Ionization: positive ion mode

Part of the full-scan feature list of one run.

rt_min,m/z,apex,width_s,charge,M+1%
7.97,567.318,6.3e1,6,1,53
8.21,128.955,6.0e1,93,1,7
8.29,186.962,5.7e1,42,-,-
8.93,186.962,6.0e1,25,-,-
9.10,409.173,1.0e2,4,1,23
9.11,267.128,5.4e1,4,1,24
9.12,387.183,7.1e2,7,1,27
9.12,409.168,1.0e2,4,1,22
9.12,121.068,6.7e1,6,-,-
9.13,105.073,1.1e2,6,1,8
9.13,404.212,7.6e1,7,1,38
9.13,474.256,6.4e1,8,-,-
9.14,432.246,1.6e2,5,-,-
9.61,186.965,5.5e1,7,-,-
9.71,128.958,5.1e1,5,-,-
9.78,128.955,5.5e1,50,-,-
9.85,186.962,5.8e1,24,-,-
10.04,113.967,6.1e1,134,-,-
10.35,353.275,8.5e1,7,-,-
10.47,141.967,5.6e1,5,-,-
10.47,519.330,5.0e1,4,-,-
10.50,518.330,1.7e2,8,-,-
10.57,367.150,7.6e1,7,-,-
10.58,695.410,9.3e1,6,-,-
10.59,261.225,7.5e1,5,-,-
10.61,694.408,1.9e2,8,-,-
10.62,353.273,3.6e2,8,1,26
10.62,699.362,1.6e2,8,1,35
10.63,730.294,1.5e2,8,1,57
10.63,261.230,8.8e1,3,-,-
10.63,335.264,5.2e1,5,-,-
10.66,477.287,7.4e1,4,-,-
10.70,476.284,2.5e2,7,-,-
10.76,518.329,7.0e2,8,1,29
10.97,141.965,6.0e1,28,-,-
10.99,277.221,2.1e2,8,1,21
11.12,333.247,8.8e1,10,-,-
11.25,478.299,1.3e2,7,-,-
11.25,520.344,3.7e2,8,1,32
11.31,579.289,6.7e1,8,1,33
11.39,522.285,5.5e1,7,-,-
11.45,333.248,1.4e2,8,-,-
11.45,488.256,7.1e1,6,-,-
11.46,479.301,1.8e2,7,-,-
11.47,469.237,1.4e2,8,1,29
11.47,505.262,6.4e1,5,-,-
11.48,487.250,2.5e2,8,-,-
11.48,335.264,7.6e1,11,1,21
11.49,478.295,7.0e2,7,-,-
11.51,520.340,1.5e3,7,1,31
11.56,579.288,1.4e2,9,1,38
11.58,537.309,1.4e2,7,1,34
11.58,261.227,7.5e1,8,-,-
11.62,353.271,3.5e2,7,1,27
11.63,532.352,9.2e1,7,1,38
11.77,279.235,6.5e1,6,-,-
11.79,522.289,1.1e2,8,1,30
11.85,496.347,8.4e1,7,1,31
11.88,489.269,6.7e1,9,-,-
11.92,335.263,5.7e1,4,-,-
12.04,401.294,7.5e1,7,-,-
12.04,380.337,7.0e1,7,-,-
12.05,484.389,6.4e1,7,1,32
12.07,298.350,8.0e1,7,-,-
12.08,335.282,1.0e2,7,-,-
12.08,440.364,7.4e1,8,1,32
12.08,410.352,5.8e1,7,-,-
12.09,357.268,6.9e1,9,-,-
12.13,454.297,1.3e2,8,-,-
12.15,579.300,7.6e1,10,-,-
12.19,496.343,4.6e2,7,1,29
12.23,522.362,5.7e1,8,-,-
12.51,522.360,2.2e2,8,1,32
12.88,337.280,5.4e1,10,-,-
13.26,184.991,6.0e1,51,-,-
13.45,143.966,5.1e1,9,-,-
13.52,491.285,5.1e1,13,-,-
13.53,465.266,6.9e1,7,-,-
13.55,465.271,5.1e1,8,-,-
13.56,311.263,1.4e2,13,-,-
13.66,139.991,7.6e1,63,-,-
13.74,184.990,6.0e1,14,-,-
13.94,143.965,6.1e1,39,-,-
13.95,184.991,7.1e1,10,-,-
14.10,184.991,7.8e1,13,-,-
14.16,279.237,9.9e1,5,-,-
14.18,143.963,5.8e1,9,-,-
14.21,532.410,5.4e1,3,-,-
14.22,531.410,1.7e2,7,1,39
14.22,711.478,9.8e1,9,1,50
14.22,733.456,7.1e1,7,1,47
14.23,549.424,8.2e1,7,1,42
14.28,384.200,6.1e1,6,-,-
14.30,617.428,6.4e1,5,-,-
14.31,633.419,7.7e1,6,-,-
14.31,599.420,7.1e1,3,-,-
14.32,616.423,6.3e1,5,-,-
14.35,143.966,6.4e1,12,-,-
14.36,184.990,7.4e1,8,-,-
14.47,184.993,6.8e1,10,-,-
14.48,311.265,9.4e1,7,-,-
14.49,270.101,9.2e1,21,-,-
14.51,143.963,5.8e1,12,-,-
14.53,466.272,1.1e2,19,-,-
14.55,465.266,3.8e2,20,-,-
14.56,539.197,1.2e2,23,1,35
14.57,447.255,3.7e2,20,1,27
14.60,311.264,1.1e2,15,-,-
14.60,505.260,1.0e2,21,1,25
14.64,541.196,5.4e1,18,-,-
14.67,637.313,8.8e1,4,-,-
14.81,140.999,5.3e1,48,-,-
14.87,313.281,5.4e1,9,-,-
14.91,313.278,5.3e1,5,-,-
14.96,184.993,8.8e1,7,-,-
14.98,186.985,5.6e1,18,-,-
15.04,140.997,7.1e1,6,-,-
15.08,243.891,8.6e1,51,-,-
15.12,140.999,8.4e1,20,-,-
15.13,112.018,4.3e2,57,-,-
15.13,113.019,9.1e1,43,-,-
15.14,141.989,8.3e1,9,-,-
15.15,111.018,8.2e2,63,-,-
15.15,115.969,6.8e1,37,-,-
15.15,223.998,5.1e1,5,-,-
15.19,100.014,7.6e1,37,-,-
15.19,186.986,6.4e1,8,-,-
15.20,182.972,8.8e1,31,-,-
15.20,144.988,5.8e1,6,-,-
15.20,145.960,5.7e1,39,-,-
15.21,111.524,1.5e2,44,-,-
15.21,184.991,1.2e2,66,-,-
15.21,141.963,6.6e1,18,-,-
15.22,139.992,2.1e2,56,-,-
15.25,100.510,2.2e2,48,-,-
15.25,110.021,7.2e1,53,-,-
15.25,186.983,5.6e1,11,-,-
15.25,112.521,9.8e1,40,-,-
15.30,143.965,1.1e2,64,-,-
15.30,144.985,5.1e1,8,-,-
15.31,559.138,3.4e2,4,1,56
15.31,568.200,1.9e2,4,-,-
15.31,593.284,1.6e2,4,-,-
15.31,582.217,8.7e1,3,1,42
15.31,519.150,8.3e1,5,-,-
15.31,555.185,7.8e1,3,-,-
15.31,520.147,5.8e1,4,-,-
15.31,562.141,5.4e1,3,-,-
15.31,537.160,5.2e1,4,-,-
15.32,371.108,3.6e2,4,1,39
15.32,570.201,7.4e1,3,-,-
15.32,556.183,5.3e1,5,-,-
15.39,141.965,9.2e1,27,-,-
15.42,564.554,5.8e1,11,-,-
15.42,223.996,5.1e1,6,-,-
15.54,578.575,5.3e1,21,-,-
15.55,141.989,6.8e1,15,-,-
15.61,339.352,7.4e1,10,-,-
15.61,564.562,6.0e1,10,-,-
15.63,552.557,6.6e1,11,1,51
15.64,140.998,6.6e1,17,-,-
15.64,566.571,6.0e1,13,1,49
15.64,602.572,5.4e1,8,-,-
15.65,550.547,6.0e1,5,-,-
15.65,538.536,5.4e1,11,-,-
15.66,243.890,6.3e1,21,-,-
15.67,384.352,9.3e1,10,-,-
15.67,564.554,6.4e1,26,-,-
15.68,406.335,1.7e2,11,1,33
15.69,338.348,3.3e2,9,1,23
15.69,182.970,7.1e1,30,-,-
15.70,538.542,5.8e1,26,-,-
15.72,144.987,6.1e1,17,-,-
15.73,552.552,5.9e1,6,-,-
15.74,594.608,5.9e1,10,-,-
15.75,566.576,5.7e1,4,-,-
15.75,576.554,5.4e1,14,-,-
15.77,576.551,5.9e1,3,-,-
15.79,592.587,7.4e1,13,-,-
15.80,395.231,1.1e2,3,1,20
15.80,782.579,6.3e1,27,-,-
15.80,590.574,5.4e1,12,-,-
15.80,397.215,5.3e1,4,-,-
15.81,550.539,6.6e1,17,-,-
15.82,580.589,6.9e1,12,1,42
15.82,576.564,5.6e1,6,-,-
15.83,552.559,6.3e1,7,1,54
15.88,592.584,6.0e1,4,-,-
15.89,566.567,6.9e1,2,-,-
15.90,606.603,6.2e1,25,-,-
15.90,536.522,5.2e1,23,-,-
15.93,552.554,7.6e1,9,-,-
15.93,576.557,5.8e1,21,-,-
15.94,580.585,6.9e1,15,-,-
15.94,564.557,6.5e1,21,-,-
15.94,538.539,5.5e1,20,-,-
15.96,594.603,6.8e1,27,-,-
15.96,578.572,7.5e1,32,1,46
15.96,604.587,5.6e1,42,-,-
15.97,284.302,1.4e2,5,-,-
